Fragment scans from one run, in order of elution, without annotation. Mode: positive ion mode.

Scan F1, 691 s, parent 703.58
| Peak m/z | intensity |
| :--- | :--- |
| 158.96 | 235 |
| 202.99 | 56 |
| 226.95 | 439 |
| 227.96 | 73 |
| 362.92 | 221 |
| 430.91 | 481 |
| 431.91 | 82 |
| 446.59 | 72 |
| 461.25 | 70 |
| 479.25 | 114 |
| 480.26 | 109 |
| 481.20 | 56 |
| 498.90 | 132 |
| 566.89 | 150 |
| 591.39 | 259 |
| 592.39 | 110 |
| 593.42 | 83 |
| 635.43 | 83 |
| 647.44 | 59 |
| 701.40 | 212 |
| 701.50 | 73 |
| 703.51 | 999 |

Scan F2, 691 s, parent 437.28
| Peak m/z | intensity |
| :--- | :--- |
| 80.83 | 50 |
| 111.05 | 47 |
| 149.03 | 75 |
| 157.10 | 45 |
| 174.82 | 46 |
| 184.89 | 157 |
| 185.89 | 54 |
| 234.11 | 47 |
| 286.32 | 55 |
| 306.50 | 50 |
| 311.01 | 51 |
| 317.20 | 44 |
| 320.86 | 93 |
| 346.21 | 45 |
| 368.07 | 55 |
| 370.01 | 51 |
| 371.16 | 47 |
| 434.22 | 47 |
| 435.24 | 47 |
| 435.29 | 57 |
| 437.23 | 999 |
| 437.31 | 49 |

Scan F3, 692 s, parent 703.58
| Peak m/z | intensity |
| :--- | :--- |
| 158.96 | 85 |
| 225.74 | 31 |
| 226.95 | 343 |
| 227.96 | 41 |
| 294.94 | 41 |
| 295.95 | 40 |
| 353.06 | 31 |
| 362.93 | 79 |
| 401.94 | 31 |
| 430.91 | 402 |
| 432.92 | 40 |
| 479.26 | 78 |
| 480.25 | 41 |
| 498.90 | 83 |
| 566.89 | 111 |
| 569.33 | 33 |
| 591.39 | 209 |
| 592.39 | 86 |
| 633.44 | 56 |
| 634.87 | 62 |
| 701.40 | 96 |
| 703.51 | 999 |

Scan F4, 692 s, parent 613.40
| Peak m/z | intensity |
| :--- | :--- |
| 137.12 | 90 |
| 149.05 | 83 |
| 223.06 | 98 |
| 227.95 | 151 |
| 241.04 | 83 |
| 267.00 | 135 |
| 283.27 | 94 |
| 346.07 | 90 |
| 356.07 | 106 |
| 393.21 | 87 |
| 455.51 | 85 |
| 468.25 | 90 |
| 484.03 | 87 |
| 490.07 | 94 |
| 609.66 | 94 |
| 610.36 | 130 |
| 610.58 | 85 |
| 610.66 | 112 |
| 611.19 | 85 |
| 611.32 | 115 |
| 613.34 | 999 |
| 613.45 | 98 |

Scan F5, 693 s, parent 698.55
| Peak m/z | intensity |
| :--- | :--- |
| 123.09 | 150 |
| 158.97 | 113 |
| 204.08 | 121 |
| 226.95 | 999 |
| 241.03 | 113 |
| 311.29 | 183 |
| 362.93 | 236 |
| 415.00 | 121 |
| 430.91 | 768 |
| 453.53 | 129 |
| 460.92 | 118 |
| 475.09 | 118 |
| 498.89 | 129 |
| 566.89 | 806 |
| 591.38 | 311 |
| 629.39 | 124 |
| 634.89 | 142 |
| 696.00 | 228 |
| 696.43 | 145 |
| 698.22 | 137 |
| 698.48 | 736 |
| 698.65 | 218 |

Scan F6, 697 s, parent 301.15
| Peak m/z | intensity |
| :--- | :--- |
| 97.33 | 88 |
| 176.07 | 69 |
| 184.89 | 122 |
| 232.98 | 104 |
| 240.23 | 71 |
| 283.17 | 128 |
| 285.17 | 80 |
| 298.26 | 80 |
| 299.17 | 80 |
| 299.19 | 77 |
| 299.23 | 143 |
| 301.08 | 73 |
| 301.13 | 999 |

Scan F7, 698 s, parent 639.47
| Peak m/z | intensity |
| :--- | :--- |
| 135.00 | 99 |
| 143.09 | 87 |
| 158.97 | 178 |
| 170.09 | 79 |
| 171.06 | 109 |
| 194.06 | 103 |
| 226.95 | 225 |
| 228.96 | 93 |
| 256.96 | 83 |
| 265.96 | 109 |
| 283.25 | 101 |
| 310.31 | 95 |
| 311.29 | 89 |
| 326.88 | 87 |
| 363.00 | 95 |
| 363.94 | 107 |
| 371.17 | 89 |
| 403.23 | 89 |
| 439.14 | 83 |
| 564.32 | 89 |
| 569.31 | 166 |
| 639.41 | 999 |

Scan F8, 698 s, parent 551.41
| Peak m/z | intensity |
| :--- | :--- |
| 156.08 | 88 |
| 169.11 | 94 |
| 226.22 | 100 |
| 254.29 | 121 |
| 283.34 | 88 |
| 295.21 | 88 |
| 298.36 | 90 |
| 337.24 | 102 |
| 366.29 | 82 |
| 404.44 | 78 |
| 481.27 | 149 |
| 493.55 | 80 |
| 503.24 | 104 |
| 505.32 | 84 |
| 537.00 | 102 |
| 548.58 | 78 |
| 548.66 | 98 |
| 549.43 | 107 |
| 549.60 | 82 |
| 549.84 | 86 |
| 551.36 | 999 |
| 551.57 | 82 |

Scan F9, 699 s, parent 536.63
| Peak m/z | intensity |
| :--- | :--- |
| 122.10 | 81 |
| 140.04 | 92 |
| 197.97 | 121 |
| 215.13 | 92 |
| 226.95 | 87 |
| 254.28 | 121 |
| 265.96 | 209 |
| 282.31 | 131 |
| 284.29 | 246 |
| 285.34 | 87 |
| 289.13 | 79 |
| 352.35 | 78 |
| 401.93 | 71 |
| 430.91 | 89 |
| 437.24 | 78 |
| 453.14 | 73 |
| 492.54 | 124 |
| 493.56 | 91 |
| 495.54 | 76 |
| 500.25 | 84 |
| 536.31 | 123 |
| 536.58 | 999 |

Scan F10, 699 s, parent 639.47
| Peak m/z | intensity |
| :--- | :--- |
| 58.41 | 61 |
| 106.95 | 83 |
| 108.08 | 58 |
| 132.99 | 65 |
| 189.12 | 61 |
| 282.31 | 60 |
| 293.19 | 60 |
| 304.97 | 58 |
| 311.29 | 70 |
| 393.23 | 66 |
| 401.96 | 64 |
| 454.32 | 62 |
| 512.04 | 60 |
| 522.60 | 94 |
| 566.36 | 64 |
| 569.31 | 178 |
| 571.36 | 62 |
| 631.42 | 65 |
| 636.57 | 66 |
| 636.89 | 57 |
| 637.38 | 78 |
| 639.40 | 999 |

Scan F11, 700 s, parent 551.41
| Peak m/z | intensity |
| :--- | :--- |
| 129.99 | 86 |
| 130.16 | 92 |
| 135.00 | 90 |
| 151.17 | 84 |
| 197.98 | 86 |
| 199.09 | 95 |
| 214.96 | 84 |
| 243.94 | 84 |
| 265.96 | 88 |
| 269.30 | 101 |
| 282.32 | 157 |
| 289.11 | 84 |
| 291.23 | 84 |
| 423.16 | 99 |
| 428.29 | 94 |
| 464.53 | 107 |
| 481.26 | 233 |
| 492.55 | 99 |
| 508.83 | 92 |
| 517.28 | 130 |
| 551.35 | 999 |
| 551.62 | 220 |

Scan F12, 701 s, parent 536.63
| Peak m/z | intensity |
| :--- | :--- |
| 122.09 | 52 |
| 129.99 | 113 |
| 158.96 | 70 |
| 200.95 | 55 |
| 226.96 | 142 |
| 227.95 | 50 |
| 265.96 | 95 |
| 284.29 | 151 |
| 285.30 | 75 |
| 301.14 | 52 |
| 302.86 | 51 |
| 326.34 | 53 |
| 351.21 | 53 |
| 362.92 | 51 |
| 401.93 | 79 |
| 454.78 | 50 |
| 469.94 | 84 |
| 492.55 | 78 |
| 495.55 | 66 |
| 534.18 | 60 |
| 534.56 | 105 |
| 536.58 | 999 |

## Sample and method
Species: Cyanobacteria
MS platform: maXis
Preparation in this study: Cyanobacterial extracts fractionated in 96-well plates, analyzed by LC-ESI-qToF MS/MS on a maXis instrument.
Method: LC-ESI-qToF MS/MS, maXis
Dataset: Cyanobacteria
